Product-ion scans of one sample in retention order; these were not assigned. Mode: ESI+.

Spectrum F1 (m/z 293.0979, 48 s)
(120.0820,15),(132.0647,22),(133.0700,16),
(160.0613,100),(161.0614,10),(188.0766,5),
(250.9345,12),(258.0316,13),(275.1052,16),
(293.1006,88)

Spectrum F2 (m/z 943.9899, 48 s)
(195.0762,42),(299.1342,40),(408.2002,35),
(540.8213,34),(709.1573,34),(777.2684,42),
(787.9237,44),(788.2363,37),(887.5538,32),
(943.9897,100)

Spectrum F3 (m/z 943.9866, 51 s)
(193.0877,37),(289.9466,35),(342.2093,29),
(393.9006,32),(477.9128,30),(647.0076,37),
(748.9440,31),(832.0272,31),(918.3707,33),
(943.9985,100)

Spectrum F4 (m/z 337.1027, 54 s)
(115.0045,33),(169.0009,28),(209.1258,33),
(232.9659,30),(246.0743,31),(279.1295,36),
(289.9875,30),(298.7392,32),(300.1634,50),
(337.1058,100)

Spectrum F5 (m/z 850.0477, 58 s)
(359.9416,47),(564.9628,40),(582.8738,37),
(657.0072,38),(672.7849,38),(693.9872,38),
(706.5231,44),(807.9984,100),(808.9898,53),
(850.0492,53)

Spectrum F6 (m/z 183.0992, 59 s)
(97.9673,20),(109.0626,21),(123.0827,24),
(125.9866,23),(126.0670,25),(151.0398,22),
(159.9704,51),(162.0266,19),(177.9782,21),
(183.0994,100)

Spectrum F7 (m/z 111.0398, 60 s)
(83.0496,84),(87.0037,100),(88.0222,66),
(99.0146,62),(107.9506,68),(108.0188,72)

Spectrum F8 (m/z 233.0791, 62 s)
(149.1499,32),(152.0776,36),(167.9479,33),
(189.0566,50),(198.0808,35),(200.0048,51),
(215.1187,38),(217.1061,32),(217.1470,34),
(233.0760,100)

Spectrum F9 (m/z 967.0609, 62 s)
(229.9202,29),(407.9432,28),(433.6848,35),
(536.9449,41),(633.5619,42),(791.7172,28),
(792.0081,27),(868.3867,27),(879.4350,35),
(922.0110,100)

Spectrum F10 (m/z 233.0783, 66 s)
(129.0555,30),(133.0609,19),(199.1034,18),
(213.9686,21),(215.1042,16),(215.1334,16),
(217.1178,25),(218.1207,30),(233.0802,100)

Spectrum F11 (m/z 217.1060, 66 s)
(97.0989,35),(155.0758,44),(155.1104,39),
(156.0229,41),(163.9963,46),(165.0877,45),
(175.0286,37),(183.1017,80),(192.0037,52),
(217.1030,100)

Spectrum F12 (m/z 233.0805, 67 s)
(109.0628,23),(164.0651,35),(189.0376,28),
(197.1085,23),(197.1281,31),(197.1978,37),
(200.0696,29),(209.0625,25),(211.9352,23),
(233.0790,100)

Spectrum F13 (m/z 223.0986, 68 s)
(120.0813,71),(125.8307,24),(131.0825,26),
(141.9626,26),(156.0379,12),(166.0829,32),
(188.0467,22),(189.0950,36),(206.0838,41),
(223.0960,100)

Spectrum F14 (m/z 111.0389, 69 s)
(87.0016,73),(88.0207,73),(92.9387,71),
(92.9923,40),(99.0143,72),(101.9676,21),
(109.0399,100)

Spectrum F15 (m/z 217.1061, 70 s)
(84.9647,46),(101.0623,50),(155.0238,53),
(171.1396,42),(183.1063,35),(183.1313,48),
(191.1150,41),(201.1101,50),(217.1061,100)

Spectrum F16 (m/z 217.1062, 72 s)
(106.8547,33),(141.0567,37),(144.0807,41),
(155.1049,55),(159.0570,29),(161.9457,37),
(165.0929,31),(181.0844,38),(183.1019,40),
(217.1072,100)

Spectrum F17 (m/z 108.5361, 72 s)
(88.5193,32),(98.5144,100)

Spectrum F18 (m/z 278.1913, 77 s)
(107.0850,100),(121.0425,81),(149.0201,85),
(157.0900,71),(174.9734,59),(188.9664,93),
(215.1159,66),(218.1002,91),(226.9847,66),
(233.1296,60)

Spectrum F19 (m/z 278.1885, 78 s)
(124.0175,45),(125.0335,61),(130.0556,48),
(135.0842,60),(190.1680,70),(191.0863,62),
(201.9325,58),(205.1031,46),(261.1578,53),
(278.1908,100)

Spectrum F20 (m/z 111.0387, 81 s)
(90.5244,41),(98.2856,35),(98.5124,68),
(98.8126,38),(99.0095,85),(99.5094,53),
(99.5304,100),(99.8408,18),(105.0152,29),
(108.5410,57)

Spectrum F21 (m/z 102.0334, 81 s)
(79.0219,35),(79.0693,25),(84.9588,21),
(88.0233,100)

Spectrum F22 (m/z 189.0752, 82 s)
(143.0350,66),(144.0836,70),(144.1022,100),
(146.0610,83),(147.0644,66),(149.0250,62),
(149.9546,79),(153.0892,73),(165.9853,71),
(171.9909,70)

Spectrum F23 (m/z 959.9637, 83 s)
(144.0640,46),(304.9417,27),(361.1231,33),
(628.9915,43),(691.0421,46),(736.3860,64),
(742.1100,32),(851.5330,55),(880.2543,44),
(959.9722,100)

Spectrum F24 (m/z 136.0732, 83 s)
(91.0566,48),(136.0736,100)

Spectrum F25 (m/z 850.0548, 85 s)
(266.9269,40),(297.9319,43),(309.9751,37),
(319.9327,49),(523.9420,38),(542.9730,40),
(583.1140,42),(670.4409,48),(808.0021,100),
(850.0447,40)

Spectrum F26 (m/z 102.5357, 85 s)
(79.0180,70),(85.9275,18),(88.0242,100),
(91.0282,60),(98.9173,55),(99.0241,62)

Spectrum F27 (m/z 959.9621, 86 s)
(213.1058,45),(478.9347,35),(613.3552,21),
(632.7565,35),(667.8750,33),(709.9888,38),
(731.9425,42),(953.2151,29),(957.9980,32),
(959.9582,100)

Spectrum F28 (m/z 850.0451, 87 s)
(245.9338,39),(280.0668,34),(338.9254,35),
(371.1158,29),(372.8795,32),(554.0542,33),
(675.9796,31),(807.9953,100),(810.0634,26),
(850.0358,27)

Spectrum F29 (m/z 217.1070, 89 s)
(127.0759,100),(130.0943,51),(153.0845,18),
(155.0734,42),(160.9884,48),(165.0903,38),
(171.1241,43),(179.1795,50),(183.1040,88),
(217.1069,72)

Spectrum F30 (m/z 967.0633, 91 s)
(227.0805,43),(284.9618,42),(419.0312,54),
(525.8551,45),(543.9789,43),(554.0166,55),
(745.7649,50),(790.9985,70),(922.0019,100),
(923.0293,84)

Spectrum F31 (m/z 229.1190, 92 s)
(95.0549,46),(118.0862,56),(148.0981,45),
(149.0610,91),(150.0715,66),(151.1108,38),
(175.9898,56),(182.9802,39),(184.1131,49),
(229.1151,100)

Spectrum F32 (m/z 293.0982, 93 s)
(132.0654,94),(160.0607,67),(177.1019,87),
(197.0833,100),(251.1551,75),(261.0261,60),
(267.9837,78),(275.2536,49),(276.0986,76)

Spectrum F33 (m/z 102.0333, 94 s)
(79.0172,63),(79.0764,18),(88.0206,49),
(91.0263,50),(97.0257,100)

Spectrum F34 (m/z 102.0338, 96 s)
(79.0145,70),(85.9478,8),(88.0337,32),
(90.0182,25),(91.0301,60),(97.0264,100),
(100.0336,53)

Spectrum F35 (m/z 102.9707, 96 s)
(84.9536,41),(88.0281,35),(97.0303,100)

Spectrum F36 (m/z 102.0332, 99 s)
(79.0163,45),(88.0259,67),(97.0299,100),
(100.0316,35)

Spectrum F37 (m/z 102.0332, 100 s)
(88.0281,40),(97.0312,100),(97.0812,21)

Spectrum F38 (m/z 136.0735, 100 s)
(124.0152,15),(136.0753,100)

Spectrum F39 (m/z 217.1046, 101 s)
(99.0434,47),(135.0795,34),(141.0898,34),
(155.0683,40),(165.0902,49),(174.9733,39),
(175.0443,49),(199.1343,31),(201.1366,45),
(217.1046,100)

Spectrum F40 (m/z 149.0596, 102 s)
(105.0315,38),(122.0177,26),(131.0482,54),
(149.0574,100)

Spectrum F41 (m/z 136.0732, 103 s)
(103.5091,54),(113.0303,50),(136.0768,100)

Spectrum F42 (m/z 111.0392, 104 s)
(87.0047,61),(88.0245,87),(93.0652,68),
(99.0163,100),(99.1211,27),(102.0319,84),
(108.0189,85)

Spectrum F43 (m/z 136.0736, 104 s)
(108.0540,38),(119.0668,43),(136.0749,100)

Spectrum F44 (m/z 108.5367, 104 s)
(90.5263,38),(98.0159,45),(98.5131,100),
(99.9442,12)

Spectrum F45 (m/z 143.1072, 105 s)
(84.9628,31),(84.9756,24),(85.0838,23),
(92.0515,18),(97.0676,29),(97.0989,25),
(100.8985,12),(125.0974,27),(132.0583,36),
(143.1049,100)

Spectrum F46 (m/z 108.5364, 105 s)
(92.0611,15),(97.5146,45),(98.5142,100),
(106.5220,42)

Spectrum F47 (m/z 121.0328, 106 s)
(88.0207,41),(91.9676,61),(97.9254,15),
(102.9677,100),(106.9904,22),(111.0398,86)

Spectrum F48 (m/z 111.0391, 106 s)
(82.0706,89),(91.9352,25),(97.0291,100),
(99.0123,46),(100.0118,49)

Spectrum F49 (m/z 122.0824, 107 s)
(79.0171,34),(88.0228,100),(91.0548,28),
(91.0927,21),(97.0284,42),(102.0359,42),
(109.8427,8),(111.0392,64),(122.0827,26)

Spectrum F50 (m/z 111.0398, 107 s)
(88.0225,71),(102.0339,100)

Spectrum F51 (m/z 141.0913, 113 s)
(85.0618,64),(95.0858,47),(97.0636,53),
(116.9655,59),(123.0769,100),(141.0884,61)

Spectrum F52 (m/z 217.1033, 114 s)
(98.1025,37),(99.0420,85),(144.0020,59),
(165.0942,41),(183.0990,64),(199.1342,35),
(201.1164,100),(210.1128,51),(213.9541,33),
(217.1058,71)

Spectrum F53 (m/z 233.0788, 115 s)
(121.1015,24),(125.0357,25),(139.0734,35),
(139.9821,22),(161.0816,33),(179.1049,27),
(187.0692,28),(199.0949,33),(217.1125,29),
(233.0769,100)

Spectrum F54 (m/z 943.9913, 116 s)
(281.1289,13),(357.1036,20),(452.0029,15),
(501.1613,15),(577.7930,12),(703.9629,12),
(755.6669,16),(816.0147,12),(940.9609,14),
(943.9882,100)

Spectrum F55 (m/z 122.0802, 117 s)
(84.9555,37),(88.0225,56),(89.0250,43),
(91.0282,47),(99.0044,62),(111.0407,81),
(120.0449,59),(122.0786,100)

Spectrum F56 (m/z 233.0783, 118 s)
(120.0799,30),(127.9670,26),(129.1052,32),
(151.0448,41),(177.0649,24),(179.1023,29),
(214.1345,26),(215.1247,35),(217.1032,64),
(233.0809,100)

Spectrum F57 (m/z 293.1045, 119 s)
(84.0436,22),(103.0545,19),(123.0520,27),
(124.0441,24),(160.0593,100),(166.0854,39),
(172.1371,23),(191.8770,27),(291.0852,22),
(293.1039,49)

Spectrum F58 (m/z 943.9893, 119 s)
(219.7681,17),(243.0121,14),(263.1729,14),
(281.1358,20),(532.0368,14),(627.0741,20),
(661.1725,14),(729.8953,16),(899.8802,16),
(943.9931,100)

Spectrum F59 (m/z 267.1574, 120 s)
(95.0898,81),(139.0172,78),(185.0816,100),
(195.1402,89),(200.9986,89),(205.0065,70),
(222.0432,73),(231.0673,81),(231.1277,90),
(244.8968,81)

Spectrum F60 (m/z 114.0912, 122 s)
(85.0636,10),(114.0921,100)

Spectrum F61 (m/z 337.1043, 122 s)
(112.0875,71),(168.8664,76),(265.1664,57),
(293.2054,70),(299.1033,64),(301.1283,76),
(316.1200,86),(319.1954,64),(319.2735,70),
(337.1081,100)

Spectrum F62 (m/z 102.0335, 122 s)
(88.0225,100),(90.5263,44),(97.0284,37),
(99.5283,45)

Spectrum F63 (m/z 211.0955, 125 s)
(129.0555,44),(140.0481,47),(149.0590,100),
(153.0944,43),(165.0928,72),(175.1060,78),
(193.1237,63),(195.1013,45),(195.1318,68),
(196.1341,68)

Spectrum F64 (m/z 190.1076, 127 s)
(113.0641,50),(127.9805,40),(133.0334,47),
(142.0336,49),(144.1013,79),(149.0432,42),
(157.0900,43),(160.0590,49),(167.9789,64),
(190.1050,100)

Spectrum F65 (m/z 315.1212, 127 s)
(95.0840,58),(149.0583,100),(156.0800,54),
(184.0714,58),(216.1271,89),(225.0868,56),
(227.0686,63),(253.0394,55),(277.1765,62),
(281.1190,56)

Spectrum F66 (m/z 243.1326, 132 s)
(93.0614,35),(113.9580,32),(124.0840,33),
(139.0923,39),(155.0734,41),(169.1378,31),
(179.0119,42),(206.1352,37),(225.1496,60),
(243.1293,100)

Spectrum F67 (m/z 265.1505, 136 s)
(146.0620,82),(147.0598,95),(166.0777,75),
(173.0983,63),(191.1096,100),(193.1293,74),
(229.1042,71),(231.1247,75),(234.1507,71),
(247.0794,74)

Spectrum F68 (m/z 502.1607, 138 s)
(137.0577,19),(138.0615,19),(185.0411,15),
(185.0789,14),(265.1050,14),(267.1210,24),
(281.1358,14),(365.0745,15),(439.1254,22),
(502.1601,100)

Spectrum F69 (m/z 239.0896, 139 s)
(79.0553,16),(90.0598,13),(96.0480,16),
(107.0501,15),(139.9988,10),(163.0914,9),
(163.1472,10),(169.0862,13),(220.0895,9),
(239.0903,100)

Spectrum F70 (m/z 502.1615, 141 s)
(181.0482,73),(185.0871,46),(228.0824,40),
(231.1127,43),(239.1031,42),(267.2197,38),
(330.1419,39),(499.8168,41),(500.1833,39),
(502.1659,100)

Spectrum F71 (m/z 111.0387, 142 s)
(79.0163,93),(97.0265,54),(99.0143,100),
(100.0297,82)

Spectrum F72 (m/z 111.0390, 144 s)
(88.0207,77),(89.0138,64),(97.0304,82),
(99.0114,100),(111.0377,52)

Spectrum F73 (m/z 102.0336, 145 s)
(79.0181,52),(88.0217,100),(97.0265,88),
(97.0441,60)

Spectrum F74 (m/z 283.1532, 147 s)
(97.0637,25),(134.9965,18),(179.0651,20),
(185.1303,19),(196.0744,18),(205.1915,23),
(209.1156,21),(247.1331,19),(281.1358,32),
(283.1491,100)

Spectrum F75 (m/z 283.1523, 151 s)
(86.0972,37),(123.0851,25),(139.1133,26),
(165.0928,27),(192.8420,24),(207.0981,24),
(249.1460,41),(265.1360,31),(266.1405,26),
(283.1526,100)

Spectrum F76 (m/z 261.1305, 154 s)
(98.0699,68),(123.0799,100),(149.1307,73),
(155.0710,57),(176.0507,62),(207.1059,53),
(214.1317,61),(243.1240,99),(243.1610,64),
(251.0828,62)

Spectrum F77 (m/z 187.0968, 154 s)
(135.0773,36),(141.0900,100),(153.0960,44),
(162.0850,41),(165.1134,37),(168.9905,50),
(169.1275,57),(171.1018,72),(176.0454,49),
(187.1002,62)

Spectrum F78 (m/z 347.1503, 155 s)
(169.0478,100),(193.0892,65),(201.1340,34),
(207.1097,38),(210.8167,39),(211.0736,37),
(219.0803,37),(276.1121,36),(310.2241,36),
(325.1043,39)

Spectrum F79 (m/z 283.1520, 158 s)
(89.8957,28),(95.0510,26),(133.0884,22),
(167.0655,21),(183.1016,21),(187.1046,20),
(207.1009,34),(225.1196,20),(229.1523,31),
(283.1508,100)

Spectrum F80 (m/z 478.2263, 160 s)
(107.0495,100),(115.0388,52),(133.0497,79),
(149.0980,90),(150.0716,56),(191.1069,61),
(209.1170,45),(245.1177,45),(259.0829,45),
(263.1352,51)

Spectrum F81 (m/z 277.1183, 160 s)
(107.0870,60),(120.0766,89),(121.0796,61),
(166.0845,93),(181.9120,68),(186.0862,56),
(231.1127,100),(258.0764,61),(259.1228,58),
(277.1219,58)

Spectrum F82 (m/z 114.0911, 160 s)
(96.0849,16),(114.0918,100)

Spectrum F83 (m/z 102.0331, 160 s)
(79.0181,63),(88.0225,100),(91.0282,36)

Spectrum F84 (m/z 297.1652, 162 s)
(149.1354,59),(157.0965,94),(211.0822,53),
(215.1538,58),(258.0765,51),(275.2570,53),
(288.0846,50),(295.1524,54),(295.1968,54),
(297.1639,100)

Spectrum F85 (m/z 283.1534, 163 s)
(121.0863,40),(121.1038,49),(125.0625,44),
(155.1378,43),(165.1619,43),(183.1072,42),
(237.0159,45),(265.1606,41),(281.1458,43),
(283.1498,100)

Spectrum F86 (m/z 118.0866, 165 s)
(89.0270,27),(114.2680,42),(118.0889,100)

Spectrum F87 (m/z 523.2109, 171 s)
(169.0475,8),(181.0506,8),(219.1040,15),
(220.0682,21),(238.0783,40),(239.0792,11),
(307.1116,100),(308.1138,14),(503.3079,9),
(520.3364,9)

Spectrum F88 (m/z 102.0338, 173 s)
(88.0238,100),(97.0268,83)

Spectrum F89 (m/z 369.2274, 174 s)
(86.0584,30),(117.0783,35),(195.1068,40),
(209.1562,68),(210.1647,29),(236.1366,34),
(290.0956,32),(367.1624,32),(367.2016,100),
(369.2225,59)

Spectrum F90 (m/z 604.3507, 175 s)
(133.0845,62),(167.0732,41),(309.1288,41),
(355.0293,39),(395.0259,40),(486.0830,38),
(543.3030,37),(587.3365,50),(588.3210,48),
(604.3455,100)

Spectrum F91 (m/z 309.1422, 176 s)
(123.0828,83),(139.0499,100),(171.1005,76),
(183.1232,75),(189.1276,84),(199.1314,75),
(218.8641,76),(247.0917,80),(265.1598,71),
(292.0933,99)

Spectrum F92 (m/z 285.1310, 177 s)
(99.0459,23),(100.0814,18),(163.0810,25),
(183.1071,19),(189.0894,19),(193.0933,20),
(224.1125,20),(249.1473,18),(267.1712,28),
(285.1320,100)

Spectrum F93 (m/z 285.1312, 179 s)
(137.0553,24),(181.0470,26),(209.1256,29),
(210.1186,23),(217.2672,28),(219.0142,24),
(224.0828,28),(229.1192,25),(267.1716,29),
(285.1332,100)

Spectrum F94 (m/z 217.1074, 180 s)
(86.0714,31),(99.0440,42),(101.0563,65),
(111.0482,34),(155.0733,36),(173.0783,81),
(173.0969,36),(174.0883,33),(183.1378,63),
(217.1045,100)

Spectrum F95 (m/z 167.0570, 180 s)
(83.0968,27),(84.9569,23),(107.0850,24),
(109.0628,22),(123.0807,20),(139.9963,25),
(145.0776,32),(149.0466,48),(151.0259,27),
(167.0562,100)

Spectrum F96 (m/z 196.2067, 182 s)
(114.1299,65),(123.0410,60),(123.1137,56),
(124.1106,57),(133.0893,71),(151.0733,61),
(154.0600,62),(161.0565,58),(164.0651,58),
(196.2042,100)

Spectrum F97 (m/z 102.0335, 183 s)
(75.0421,17),(79.0184,28),(84.9592,18),
(88.0226,100),(100.0834,5)

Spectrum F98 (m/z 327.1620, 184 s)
(85.0692,30),(121.0644,50),(123.0829,27),
(133.1022,31),(137.0588,47),(163.0743,53),
(168.1079,43),(295.1371,30),(301.1317,44),
(327.1584,100)

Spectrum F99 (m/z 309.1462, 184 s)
(127.0786,16),(129.1302,20),(137.0577,16),
(139.0491,27),(170.0673,20),(268.0718,24),
(272.0672,16),(291.1337,24),(307.1534,38),
(309.1468,100)

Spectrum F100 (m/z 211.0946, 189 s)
(105.0347,45),(135.1305,36),(147.9314,41),
(151.1500,36),(175.1576,41),(179.0758,38),
(190.0394,34),(192.0893,33),(195.1209,31),
(211.0936,100)

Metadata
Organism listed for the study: Homo sapiens
MS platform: maXis
Preparation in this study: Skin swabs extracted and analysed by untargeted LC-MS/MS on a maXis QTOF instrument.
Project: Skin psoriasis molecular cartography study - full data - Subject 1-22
